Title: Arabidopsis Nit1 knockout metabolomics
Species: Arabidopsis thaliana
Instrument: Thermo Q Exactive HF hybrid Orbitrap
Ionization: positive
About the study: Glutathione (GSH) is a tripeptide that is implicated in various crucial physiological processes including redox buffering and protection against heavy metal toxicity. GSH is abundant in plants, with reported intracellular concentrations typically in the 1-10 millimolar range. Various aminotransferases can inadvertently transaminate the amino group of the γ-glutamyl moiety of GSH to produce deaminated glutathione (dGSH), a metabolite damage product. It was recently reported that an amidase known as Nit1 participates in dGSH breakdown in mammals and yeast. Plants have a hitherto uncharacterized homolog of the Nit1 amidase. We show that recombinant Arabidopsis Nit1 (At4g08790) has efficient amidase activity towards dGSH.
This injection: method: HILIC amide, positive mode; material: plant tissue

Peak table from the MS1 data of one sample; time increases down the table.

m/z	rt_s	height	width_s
527.158	499	1.3e6	3
462.182	499	7.7e6	3
234.097	499	4.9e6	5
256.102	499	4.8e6	3
238.092	499	3.4e6	3
562.199	499	1.3e6	2
509.148	499	1.2e6	2
342.140	499	9.3e6	3
109.029	499	3.9e6	4
90.037	499	3.1e6	5
358.135	499	2.8e6	3
168.066	499	2.7e6	4
115.039	499	2.4e6	3
363.069	499	2.3e6	2
580.209	499	2.0e6	3
347.095	499	1.8e6	2
534.204	499	1.6e6	3
432.172	499	1.3e6	5
274.092	499	1.3e6	3
592.209	499	1.1e6	2
259.082	500	7.7e6	5
69.034	500	7.1e6	4
307.103	500	6.1e6	3
99.044	500	5.3e6	5
90.036	500	5.2e6	4
300.129	500	4.5e6	3
271.082	500	2.6e6	3
204.087	500	1.7e6	6
522.203	500	1.7e6	3
277.092	500	1.5e6	4
144.066	500	3.4e6	1
550.177	500	3.1e6	2
246.145	500	2.1e6	3
252.144	500	2.0e6	4
217.082	501	1.1e6	6
144.066	501	6.3e6	3
504.193	501	4.3e6	4
340.124	501	1.7e6	8
174.088	501	1.7e6	4
209.045	501	1.4e6	3
90.055	501	5.0e6	9
143.154	501	2.8e6	3
165.087	501	1.5e6	3
130.086	501	1.3e6	2
147.077	502	9.7e6	4
116.071	502	9.6e6	8
148.079	502	5.3e6	3
277.103	502	4.8e6	4
263.124	502	4.0e6	6
98.060	502	2.7e6	6
487.156	502	1.9e6	3
388.182	502	1.7e6	8
84.081	502	1.5e6	3
550.199	502	1.2e6	1
124.039	503	8.1e6	3
294.119	503	6.9e6	3
298.132	503	4.6e6	9
429.043	503	2.3e6	2
357.122	503	1.7e6	2
354.079	503	1.6e6	2
228.054	503	1.4e6	3
466.120	503	1.2e6	2
220.082	503	2.6e6	2
400.145	503	2.6e6	2
210.080	503	2.3e6	2
275.135	503	1.7e6	2
258.181	503	1.6e6	2
64.031	503	1.4e6	3
276.108	503	1.3e6	3
257.127	503	1.1e6	3
76.039	503	8.7e6	3
230.079	503	6.3e6	2
178.108	503	2.1e6	2
390.161	503	1.8e6	2
175.072	503	1.7e6	2
245.124	503	1.3e6	2
244.166	503	1.1e6	4
435.188	503	1.1e6	3
153.076	504	7.9e6	3
100.076	504	6.9e6	3
315.129	504	3.7e6	3
117.055	504	3.3e6	3
184.108	504	2.6e6	4
390.086	504	2.1e6	3
337.111	504	1.3e6	5
150.076	504	1.3e6	3
244.130	504	8.6e6	3
85.029	504	8.4e6	2
730.168	504	3.2e6	2
370.098	504	1.4e6	2
128.071	505	4.1e6	5
192.100	505	2.7e6	3
62.060	505	1.2e6	3
100.076	505	7.9e6	20
266.124	505	6.3e6	6
173.092	505	5.2e6	4
192.087	506	5.4e6	2
187.108	507	5.6e6	2
198.089	507	5.1e6	6
278.117	507	2.0e6	2
74.071	507	1.7e6	2
286.151	507	1.5e6	2
309.110	507	1.1e6	2
146.142	507	9.6e6	2
180.069	507	6.6e6	2
114.103	507	3.6e6	2
72.081	507	2.6e6	2
330.140	507	1.2e6	9
489.193	507	1.1e6	2
256.970	507	1.6e6	2
402.248	508	9.2e6	2
296.066	508	4.5e6	3
280.093	508	4.1e6	2
253.118	508	3.1e6	4
256.976	508	2.9e6	2
259.252	508	2.9e6	2
147.567	508	1.3e6	3
98.984	508	2.5e6	3
64.777	508	2.3e6	3
64.778	508	1.6e6	3
185.032	508	1.5e6	6
125.000	509	7.0e6	4
184.073	509	4.4e6	4
263.255	509	1.9e6	4
393.127	510	7.5e6	3
149.279	510	3.5e6	4
129.066	511	4.2e6	8
144.921	511	3.5e6	3
169.058	511	2.4e6	6
131.880	511	1.6e6	3
135.081	511	7.5e6	4
293.146	511	7.2e6	4
171.076	511	4.9e6	10
149.281	511	2.4e6	7
344.091	511	6.6e6	5
144.923	511	3.0e6	3
146.587	511	1.8e6	9
356.119	512	5.1e6	2
485.162	512	3.8e6	2
177.040	512	3.2e6	2
61.040	513	8.7e6	3
258.218	513	3.1e6	2
212.176	513	3.9e6	3
323.131	513	2.2e6	4
147.071	514	5.9e6	3
130.044	514	4.5e6	3
120.066	514	2.8e6	18
230.187	514	2.7e6	3
117.030	514	2.2e6	3
261.108	514	1.9e6	4
258.085	514	1.8e6	3
215.018	514	1.5e6	5
444.135	514	1.5e6	2
132.048	514	3.9e6	18
199.044	514	2.2e6	5
83.060	514	2.1e6	4
147.568	514	2.0e6	6
251.106	514	2.0e6	2
146.589	514	1.9e6	3
258.184	514	1.3e6	4
107.047	514	1.2e6	3
256.082	514	1.2e6	4
188.111	514	1.1e6	3
457.112	515	3.5e6	4
448.166	515	3.1e6	2
346.125	515	2.4e6	3
280.139	515	2.0e6	4
142.098	515	1.8e6	4
294.166	515	1.3e6	4
198.089	515	9.4e6	7
265.103	515	3.7e6	4
266.124	515	3.6e6	4
256.130	515	2.4e6	4
221.113	515	1.8e6	2
328.125	515	1.4e6	3
296.066	515	1.2e6	3
286.213	515	3.7e6	2
202.126	515	2.7e6	17
293.135	515	1.5e6	3
230.114	515	1.3e6	4
305.135	516	7.8e6	4
231.145	516	5.6e6	3
118.086	516	2.5e6	6
242.187	516	3.2e6	3
74.097	516	2.3e6	8
152.092	516	1.3e6	5
276.185	517	3.6e6	2
365.106	517	1.9e6	6
260.070	517	1.6e6	2
381.079	517	1.2e6	5
138.596	517	2.1e6	2
233.113	517	1.8e6	4
146.081	517	1.3e6	6
134.058	518	9.4e6	3
265.114	518	9.2e6	2
74.024	518	8.2e6	3
70.029	518	5.6e6	3
155.043	518	4.6e6	3
98.024	518	3.6e6	3
171.017	518	3.2e6	3
278.117	518	2.3e6	4
134.957	518	1.7e6	2
131.204	518	1.7e6	3
309.116	518	1.6e6	3
475.177	518	3.1e6	5
131.206	518	1.6e6	3
134.955	518	1.5e6	3
133.484	518	1.4e6	2
360.140	518	1.4e6	2
132.639	518	1.3e6	2
150.076	519	6.3e6	4
232.120	519	1.1e6	3
385.129	519	7.7e6	2
162.076	519	6.1e6	12
163.071	520	1.8e6	3
199.189	520	1.1e6	6
238.074	520	1.1e6	2
216.096	520	1.1e6	4
130.057	520	3.4e6	4
150.286	520	3.3e6	3
147.567	520	3.0e6	3
279.101	520	2.6e6	3
130.058	520	1.5e6	3
153.092	520	1.5e6	3
133.068	521	5.9e6	3
145.883	521	3.6e6	3
87.063	521	1.8e6	3
131.034	521	6.2e6	3
130.055	521	4.5e6	3
130.045	521	4.0e6	3
148.556	521	3.8e6	3
147.565	521	3.5e6	3
293.117	521	3.4e6	3
105.074	521	1.8e6	3
130.024	521	1.3e6	3
130.078	521	1.2e6	3
145.145	521	8.7e6	2
124.039	521	7.8e6	5
130.045	521	3.6e6	2
85.028	521	3.3e6	3
490.177	521	2.7e6	3
218.114	522	4.4e6	2
323.194	522	3.3e6	2
228.171	523	6.5e6	3
158.027	523	5.0e6	11
368.734	523	1.5e6	3
280.085	523	5.7e6	2
201.160	523	4.8e6	2
218.066	523	1.9e6	2
217.130	523	1.4e6	2
321.177	523	8.6e6	4
177.100	523	5.8e6	4
172.145	523	5.1e6	3
115.087	523	4.4e6	4
214.059	523	4.2e6	3
70.065	523	3.8e6	4
198.085	523	3.6e6	3
114.055	523	3.0e6	4
180.087	523	2.9e6	13
133.097	523	2.9e6	3
250.092	523	2.5e6	5
160.074	523	2.1e6	3
130.098	523	1.5e6	4
441.155	523	1.4e6	3
158.093	523	1.3e6	3
185.165	524	1.7e6	2
328.151	524	1.2e6	2
425.203	524	1.2e6	3
291.130	524	6.0e6	3
232.202	524	5.9e6	2
315.101	524	4.2e6	4
456.163	524	2.7e6	3
142.098	524	2.6e6	2
98.060	524	1.8e6	7
222.097	524	1.2e6	4
88.076	525	7.1e6	11
224.113	525	1.2e6	4
261.156	525	1.3e6	3
72.081	525	1.2e6	4
301.170	525	5.2e6	4
230.114	525	3.8e6	3
177.087	525	1.4e6	4
391.159	525	1.2e6	3
100.076	526	9.6e6	11
171.149	526	8.5e6	2
198.097	526	6.0e6	4
189.173	526	2.9e6	2
202.166	526	3.8e6	2
147.083	526	1.8e6	4
431.119	526	1.7e6	2
163.090	526	1.5e6	10
296.134	526	1.2e6	5
277.187	527	8.8e6	2
234.097	527	5.4e6	2
124.087	527	3.3e6	4
277.140	527	3.2e6	3
244.202	527	3.0e6	2
205.082	527	2.7e6	3
264.108	527	2.5e6	5
74.097	527	2.3e6	9
322.107	527	1.6e6	2
175.119	527	1.6e6	5
262.092	527	1.4e6	2
171.090	527	1.3e6	2
146.081	527	1.3e6	5
238.092	527	1.2e6	3
389.156	527	1.2e6	2
74.060	527	1.1e6	6
302.135	527	1.1e6	2
101.042	527	1.1e6	6
210.097	527	1.1e6	2
280.103	527	9.4e6	2
221.113	527	9.0e6	2
309.130	527	9.0e6	2
428.098	527	4.6e6	2
90.055	527	2.7e6	11
219.098	527	1.7e6	2
279.169	527	1.5e6	2
333.177	527	1.5e6	2
291.119	527	1.1e6	2
102.055	527	6.6e6	2
246.061	527	4.0e6	8
118.065	527	2.2e6	18
204.148	527	1.3e6	2
187.144	527	1.2e6	2
72.081	528	2.2e6	3
243.064	528	1.6e6	2
146.165	528	1.2e6	1
286.113	529	1.8e6	3
73.084	529	1.1e6	5
615.241	529	6.0e6	3
132.984	529	4.4e6	4
180.032	529	1.6e6	5
129.877	529	1.1e6	4
524.521	530	7.7e6	4
129.313	530	5.2e6	5
73.064	530	1.6e6	3
132.400	530	1.2e6	4
97.076	530	6.6e6	5
297.228	530	2.6e6	2
261.251	530	2.2e6	4
189.173	530	1.9e6	3
132.983	530	5.1e6	6
173.021	530	4.5e6	4
115.100	530	3.7e6	4
433.265	530	2.3e6	2
577.469	531	1.8e6	4
130.716	531	4.1e6	3
131.543	531	4.1e6	3
187.144	531	1.2e6	1
204.154	532	4.7e6	3
333.273	532	3.7e6	2
98.984	532	1.9e6	4
290.135	532	1.5e6	3
360.150	532	6.3e6	11
130.718	532	3.7e6	4
114.098	532	1.6e6	4
388.232	532	1.1e6	7
238.075	533	1.1e6	6
162.076	533	2.4e6	7
180.087	533	2.3e6	6
131.106	533	1.2e6	2
248.208	534	1.6e6	4
131.103	534	4.8e6	6
287.135	535	2.1e6	3
98.060	535	1.8e6	12
232.202	535	1.5e6	3
336.096	535	1.4e6	3
289.151	535	3.7e6	3
233.161	535	1.6e6	4
301.115	535	1.5e6	2
170.093	535	3.6e6	4
151.626	535	3.1e6	4
74.097	535	2.1e6	13
277.187	535	1.7e6	4
172.072	535	1.5e6	4
252.108	536	1.6e6	2
244.202	536	1.4e6	2
197.092	536	1.4e6	2
164.020	536	1.1e6	3
133.061	536	6.0e6	6
84.045	536	4.9e6	2
206.012	536	2.0e6	2
176.103	536	1.9e6	4
198.089	536	1.8e6	3
204.148	536	1.5e6	3
131.053	536	1.4e6	4
256.129	536	1.3e6	6
170.058	537	7.5e6	3
286.113	537	4.4e6	3
106.050	537	3.1e6	8
156.042	537	1.9e6	5
338.109	537	1.5e6	2
168.990	537	1.4e6	3
132.048	537	2.8e6	33
491.157	538	2.2e6	3
187.144	538	3.2e6	4
251.070	538	3.0e6	3
353.124	538	8.8e6	3
174.160	538	8.5e6	3
